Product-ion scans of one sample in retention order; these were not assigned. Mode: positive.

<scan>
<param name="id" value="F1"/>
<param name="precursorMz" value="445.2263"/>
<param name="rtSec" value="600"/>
<masses>154.9720 185.8853 199.0770 226.1173 276.9371 277.0771 353.2295 399.2366 443.2975 443.3335</masses>
<heights>146 167 157 162 152 167 235 356 617 999</heights>
</scan>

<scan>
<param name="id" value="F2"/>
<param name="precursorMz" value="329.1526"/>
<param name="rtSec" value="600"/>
<masses>123.0412 158.9616 250.9675 261.0764 310.3055 327.2215 329.1565</masses>
<heights>43 112 57 55 55 43 999</heights>
</scan>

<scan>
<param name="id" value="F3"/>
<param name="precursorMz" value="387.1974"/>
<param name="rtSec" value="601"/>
<masses>89.0610 250.9957 283.1648 316.9050 341.1944 342.1992 346.9720 385.2532 385.2950 387.1987</masses>
<heights>41 40 47 40 62 50 40 248 113 999</heights>
</scan>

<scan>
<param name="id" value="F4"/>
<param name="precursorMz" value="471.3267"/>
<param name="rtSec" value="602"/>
<masses>89.0601 126.0999 201.0965 223.9936 244.0805 251.0455 267.1681 371.3846 414.2054 471.3306</masses>
<heights>38 38 39 47 34 31 35 30 51 999</heights>
</scan>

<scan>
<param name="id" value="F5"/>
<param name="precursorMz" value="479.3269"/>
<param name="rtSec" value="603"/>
<masses>98.9835 124.9376 188.1046 193.0536 311.1384 312.1466 436.9737 476.2756 477.1607 479.3238</masses>
<heights>108 58 25 23 34 25 23 37 24 999</heights>
</scan>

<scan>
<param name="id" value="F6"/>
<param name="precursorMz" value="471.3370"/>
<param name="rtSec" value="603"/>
<masses>90.9776 107.0885 190.9067 304.9757 367.1009 427.8758 430.9675 468.3176 469.3581 471.3316</masses>
<heights>47 50 52 108 50 50 57 53 57 999</heights>
</scan>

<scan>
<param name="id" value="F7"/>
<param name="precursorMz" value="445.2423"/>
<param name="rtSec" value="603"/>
<masses>243.0298 285.1390 341.2026 399.2374 400.2610 443.2324 443.2560 443.2982 443.3263 445.2406</masses>
<heights>40 56 62 115 69 42 47 173 236 999</heights>
</scan>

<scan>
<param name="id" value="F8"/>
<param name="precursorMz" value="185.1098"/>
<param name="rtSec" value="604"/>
<masses>117.9809 126.1370 127.9677 128.1054 139.9897 143.9570 162.9918 167.0784 180.9693</masses>
<heights>905 377 546 603 302 999 829 471 641</heights>
</scan>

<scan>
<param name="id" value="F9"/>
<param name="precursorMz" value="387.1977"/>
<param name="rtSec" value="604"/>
<masses>83.0821 149.0508 229.0476 316.9459 341.2002 385.1104 385.2222 385.2572 385.2909 387.1974</masses>
<heights>39 40 39 40 82 50 42 205 137 999</heights>
</scan>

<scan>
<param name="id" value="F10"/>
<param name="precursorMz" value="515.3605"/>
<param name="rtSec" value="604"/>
<masses>89.0569 203.0637 205.0399 236.0848 256.2657 381.0697 479.3357 489.8112 512.4987 515.3529</masses>
<heights>100 69 65 53 55 63 59 69 114 999</heights>
</scan>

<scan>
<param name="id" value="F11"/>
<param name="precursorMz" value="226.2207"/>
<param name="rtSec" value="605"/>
<masses>90.9756 104.9376 129.9679 143.9651 158.9641 179.9762 183.9700 184.2072 185.9767 211.1295</masses>
<heights>999 77 64 132 408 112 77 177 84 67</heights>
</scan>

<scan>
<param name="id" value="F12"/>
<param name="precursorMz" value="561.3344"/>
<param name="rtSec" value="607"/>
<masses>222.9758 238.9587 392.8524 479.3154 515.3093 519.2624 521.2692 522.2645 559.3807 559.5256</masses>
<heights>85 60 49 118 63 63 57 68 999 307</heights>
</scan>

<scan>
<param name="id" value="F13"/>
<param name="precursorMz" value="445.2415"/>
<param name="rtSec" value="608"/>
<masses>90.9734 157.1015 177.1107 399.2304 400.2376 404.9864 430.0919 436.7001 443.3275 445.2405</masses>
<heights>35 41 35 86 44 56 38 36 202 999</heights>
</scan>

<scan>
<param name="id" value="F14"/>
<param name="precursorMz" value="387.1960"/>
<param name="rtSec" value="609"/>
<masses>91.0502 96.9220 195.1082 248.9721 278.9813 304.9781 341.1914 343.1982 385.2552 387.1996</masses>
<heights>50 42 45 59 44 39 132 42 341 999</heights>
</scan>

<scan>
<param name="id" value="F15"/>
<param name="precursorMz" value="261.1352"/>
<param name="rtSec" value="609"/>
<masses>90.9788 195.1036 261.1315</masses>
<heights>78 42 999</heights>
</scan>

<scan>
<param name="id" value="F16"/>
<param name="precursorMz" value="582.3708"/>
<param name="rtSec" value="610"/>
<masses>117.0909 240.0962 309.9530 423.0058 510.1219 537.5328 540.9598 563.5563 579.3316 582.3709</masses>
<heights>82 82 85 85 119 97 90 102 119 999</heights>
</scan>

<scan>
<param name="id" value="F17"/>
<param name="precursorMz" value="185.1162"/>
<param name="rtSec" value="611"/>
<masses>117.9813 126.1396 140.9964 142.1238 161.9697 162.9922 165.0262 167.0842 185.1140</masses>
<heights>146 37 24 28 74 61 23 60 999</heights>
</scan>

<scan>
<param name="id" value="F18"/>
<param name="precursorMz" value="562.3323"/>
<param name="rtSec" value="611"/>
<masses>282.2780 310.3183 479.3300 515.3229 519.2621 521.2657 559.3876 559.5152 560.3792 560.5212</masses>
<heights>144 135 168 226 314 144 999 791 791 503</heights>
</scan>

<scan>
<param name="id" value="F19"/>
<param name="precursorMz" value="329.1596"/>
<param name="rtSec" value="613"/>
<masses>90.9771 166.9274 210.9727 211.1034 229.0260 283.1513 286.9885 327.1440 327.2389 329.1555</masses>
<heights>219 98 124 106 80 234 89 89 86 999</heights>
</scan>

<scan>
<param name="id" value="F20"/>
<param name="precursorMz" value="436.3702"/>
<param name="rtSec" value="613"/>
<masses>98.9832 116.9944</masses>
<heights>999 63</heights>
</scan>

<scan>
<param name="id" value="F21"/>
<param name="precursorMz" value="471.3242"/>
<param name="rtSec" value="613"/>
<masses>107.0846 221.0085 226.9498 270.9854 277.0809 337.1563 354.8163 383.0831 468.9892 469.3043</masses>
<heights>666 999 599 688 533 533 621 621 577 688</heights>
</scan>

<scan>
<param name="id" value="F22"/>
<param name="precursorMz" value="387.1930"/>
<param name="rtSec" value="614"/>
<masses>80.9472 82.9478 179.0328 184.8895 233.9075 253.1653 339.3493 342.1891 346.8365 385.2607</masses>
<heights>88 177 96 104 84 68 80 96 112 999</heights>
</scan>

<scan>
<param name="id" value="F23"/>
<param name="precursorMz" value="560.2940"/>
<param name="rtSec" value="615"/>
<masses>87.0458 469.3221 515.3344 516.3204 519.2645 520.2722 521.2620 542.9745 557.3795 558.5052</masses>
<heights>520 317 398 459 999 324 344 257 642 270</heights>
</scan>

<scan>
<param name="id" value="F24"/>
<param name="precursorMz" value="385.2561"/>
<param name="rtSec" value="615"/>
<masses>80.9465 111.0829 123.1169 175.0806 203.1172 318.9622 341.1918 383.2382 383.2774 385.2555</masses>
<heights>306 130 143 151 147 130 420 176 999 768</heights>
</scan>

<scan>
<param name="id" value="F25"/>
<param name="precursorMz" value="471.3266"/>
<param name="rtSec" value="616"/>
<masses>108.9865 131.1407 190.9083 243.9458 268.1566 343.9374 425.2783 427.2717 468.4069 471.3283</masses>
<heights>29 76 32 28 44 29 26 33 26 999</heights>
</scan>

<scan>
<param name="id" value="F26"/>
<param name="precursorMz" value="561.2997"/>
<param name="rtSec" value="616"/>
<masses>80.9493 133.0897 310.3069 333.0214 415.2220 519.2680 521.2549 522.2625 559.3839 559.5129</masses>
<heights>66 64 81 64 61 168 59 109 999 577</heights>
</scan>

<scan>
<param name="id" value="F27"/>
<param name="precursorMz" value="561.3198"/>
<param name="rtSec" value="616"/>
<masses>192.9016 243.0343 507.0939 515.3230 519.2603 521.2599 522.2650 559.3830 559.5212 561.3246</masses>
<heights>49 49 59 127 244 76 101 702 425 999</heights>
</scan>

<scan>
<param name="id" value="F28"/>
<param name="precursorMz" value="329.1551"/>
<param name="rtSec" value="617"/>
<masses>90.9761 158.9631 162.9986 195.0633 214.9454 259.0970 261.0345 283.1505 288.1100 329.1580</masses>
<heights>242 57 64 59 72 62 67 62 57 999</heights>
</scan>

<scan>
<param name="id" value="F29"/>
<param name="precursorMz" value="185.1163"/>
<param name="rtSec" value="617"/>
<masses>117.9798 118.9870 127.9749 142.1570 161.9784 162.9909 172.9898 185.1149</masses>
<heights>115 87 78 46 46 94 105 999</heights>
</scan>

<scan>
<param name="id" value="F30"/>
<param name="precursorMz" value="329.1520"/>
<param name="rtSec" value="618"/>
<masses>90.9753 123.0818 133.0826 147.0808 158.9667 197.1577 283.1557 284.8133 327.1333 327.3477</masses>
<heights>999 422 343 343 328 546 453 468 343 343</heights>
</scan>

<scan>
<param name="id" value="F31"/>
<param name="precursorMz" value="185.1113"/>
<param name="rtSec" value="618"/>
<masses>83.0879 85.1000 117.9795 119.9761 142.1621 143.9602 161.9662 162.9902 185.1124</masses>
<heights>62 74 148 108 77 176 56 65 999</heights>
</scan>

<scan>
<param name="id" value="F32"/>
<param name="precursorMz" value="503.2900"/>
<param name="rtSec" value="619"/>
<masses>135.8702 198.0878 358.1913 437.1880 457.2751 470.3117 484.9932 500.9857 501.3043 501.3790</masses>
<heights>330 350 300 909 999 380 370 330 360 420</heights>
</scan>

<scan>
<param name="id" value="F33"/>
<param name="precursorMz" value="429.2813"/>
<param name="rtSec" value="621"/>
<masses>90.9789 162.9960 165.0917 190.8991 294.9403 360.1328 387.1028 427.1692 427.3024 429.2842</masses>
<heights>64 73 80 60 71 62 66 75 999 642</heights>
</scan>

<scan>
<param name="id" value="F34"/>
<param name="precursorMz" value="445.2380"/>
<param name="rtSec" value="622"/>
<masses>84.0455 221.0596 283.1654 342.2157 372.2872 382.1071 443.2381 443.3021 443.3322 445.2409</masses>
<heights>70 80 54 63 56 64 59 265 328 999</heights>
</scan>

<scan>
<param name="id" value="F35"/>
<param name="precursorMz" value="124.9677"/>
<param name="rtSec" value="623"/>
<masses>82.9378 110.9439 121.9671 124.9660</masses>
<heights>691 871 974 999</heights>
</scan>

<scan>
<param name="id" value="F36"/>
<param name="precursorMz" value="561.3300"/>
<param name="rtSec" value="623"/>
<masses>125.0746 354.9777 495.0015 515.3187 516.3213 519.2669 522.2744 559.3788 559.5141 561.3221</masses>
<heights>43 50 42 84 42 120 54 744 241 999</heights>
</scan>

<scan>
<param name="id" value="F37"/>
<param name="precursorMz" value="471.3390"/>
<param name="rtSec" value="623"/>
<masses>112.0726 158.9628 223.1038 226.9435 242.2809 337.2227 385.2064 429.9843 468.4187 469.4221</masses>
<heights>596 942 576 653 615 634 576 634 999 634</heights>
</scan>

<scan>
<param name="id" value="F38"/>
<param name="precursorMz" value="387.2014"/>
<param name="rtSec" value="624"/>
<masses>129.0272 149.0263 220.0930 283.1537 285.1601 312.1444 341.1929 342.1884 385.2651 387.1979</masses>
<heights>33 96 56 56 33 33 247 40 156 999</heights>
</scan>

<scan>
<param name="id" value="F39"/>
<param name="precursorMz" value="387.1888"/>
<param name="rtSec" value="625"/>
<masses>90.9760 104.0146 107.9674 177.1086 329.1894 341.1938 342.2830 370.1133 385.2551 385.2919</masses>
<heights>227 261 136 204 136 414 164 142 999 414</heights>
</scan>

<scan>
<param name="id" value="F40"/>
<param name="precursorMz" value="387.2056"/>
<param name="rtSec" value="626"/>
<masses>137.0556 199.1340 262.9245 316.9683 341.1913 341.3985 352.2815 385.2586 385.2914 387.2010</masses>
<heights>57 43 68 44 109 47 70 244 139 999</heights>
</scan>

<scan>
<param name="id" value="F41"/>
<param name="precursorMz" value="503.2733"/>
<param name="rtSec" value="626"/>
<masses>140.0739 157.0868 185.8931 298.8247 437.1976 457.2738 457.3107 500.5022 501.1943 501.3507</masses>
<heights>445 459 540 432 958 540 445 405 432 999</heights>
</scan>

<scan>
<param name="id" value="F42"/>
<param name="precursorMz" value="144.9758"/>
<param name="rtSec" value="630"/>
<masses>121.9656 131.9613</masses>
<heights>999 305</heights>
</scan>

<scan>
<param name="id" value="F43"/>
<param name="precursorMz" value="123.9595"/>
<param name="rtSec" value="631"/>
<masses>96.0678 100.9463 107.0625 121.9601</masses>
<heights>520 999 500 583</heights>
</scan>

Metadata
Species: Homo sapiens
MS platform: maXis impact HD
This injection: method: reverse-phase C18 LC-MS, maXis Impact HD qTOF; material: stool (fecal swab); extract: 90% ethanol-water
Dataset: American Gut Phase 1 - Metabolomics
Keywords: human, stool, fecal, metabolome
Accession: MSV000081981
